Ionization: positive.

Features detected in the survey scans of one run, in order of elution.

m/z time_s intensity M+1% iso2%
117.963 374 9.1e0 - -
241.896 375 8.1e0 - -
126.969 375 9.1e0 - -
125.984 375 4.1e0 - -
124.952 375 3.6e0 - -
111.522 376 1.3e1 - -
689.225 376 2.2e1 - -
147.980 376 3.0e0 - -
208.952 377 5.6e0 - -
145.934 377 1.3e1 - -
115.970 379 1.5e1 - -
151.960 379 5.1e0 - -
433.156 379 3.0e0 - -
179.148 379 2.1e1 - -
111.986 379 1.8e1 - -
431.143 379 1.3e1 - -
126.964 379 7.1e0 - -
130.007 380 8.1e0 - -
258.891 381 9.6e0 - -
129.953 381 4.1e0 - -
142.973 382 8.1e0 - -
913.331 382 3.0e0 - -
102.017 382 7.1e0 - -
102.102 382 3.0e0 - -
172.000 383 1.5e1 - -
156.975 383 1.5e1 - -
241.903 383 1.2e1 - -
417.081 383 7.1e0 - -
303.900 383 6.1e0 - -
798.308 384 1.1e1 - -
807.268 384 5.0e0 - -
780.289 384 4.1e0 - -
778.252 384 2.0e1 - -
177.060 384 1.7e1 - -
158.007 384 1.5e1 - -
100.512 385 1.7e1 - -
113.016 385 4.1e0 - -
876.185 385 5.1e0 - -
139.994 386 1.3e1 - -
115.967 386 1.1e1 - -
169.983 386 1.6e1 - -
156.981 386 1.1e1 - -
141.007 386 6.1e0 - -
154.993 387 2.0e1 - -
159.971 388 1.9e1 - -
111.988 388 2.1e1 - -
111.529 388 8.1e0 - -
555.149 388 2.0e0 - -
236.946 389 8.1e0 - -
112.516 389 6.1e0 - -
102.008 389 4.9e0 - -
115.972 390 1.9e1 - -
149.956 390 7.1e0 - -
147.967 390 5.2e0 - -
565.171 391 2.0e0 - -
164.000 391 2.0e0 - -
143.960 391 1.1e1 - -
151.954 392 4.1e0 - -
110.517 392 4.1e0 - -
143.035 392 4.1e0 - -
103.098 392 2.0e0 - -
165.995 393 4.1e0 - -
169.983 393 1.5e1 - -
114.978 393 8.1e0 - -
117.964 393 6.1e0 - -
243.883 393 5.1e0 - -
115.968 394 1.2e1 - -
101.512 394 4.1e0 - -
112.959 396 1.6e1 - -
117.937 396 5.1e0 - -
549.328 397 2.6e1 - -
129.957 397 5.1e0 - -
241.891 398 1.2e1 - -
140.001 398 8.1e0 - -
391.308 399 3.0e0 - -
130.010 400 7.1e0 - -
140.999 400 5.1e0 - -
100.511 401 1.5e1 - -
112.520 401 7.1e0 - -
113.018 402 6.3e0 - -
100.010 402 3.0e0 - -
110.021 403 2.7e1 - -
201.010 403 8.1e0 - -
137.974 404 4.1e0 - -
115.965 405 1.6e1 - -
114.975 405 1.2e1 - -
157.090 405 4.1e0 - -
1799.277 405 2.0e0 - -
117.963 406 9.1e0 - -
184.993 406 8.1e0 - -
102.013 406 1.1e1 - -
101.963 406 2.0e0 - -
141.004 408 6.7e0 - -
154.995 409 1.0e1 - -
112.020 410 2.9e1 - -
156.971 410 1.9e1 - -
112.964 410 1.7e1 - -
137.991 410 7.1e0 - -
101.013 411 3.0e0 - -
117.938 411 8.1e0 - -
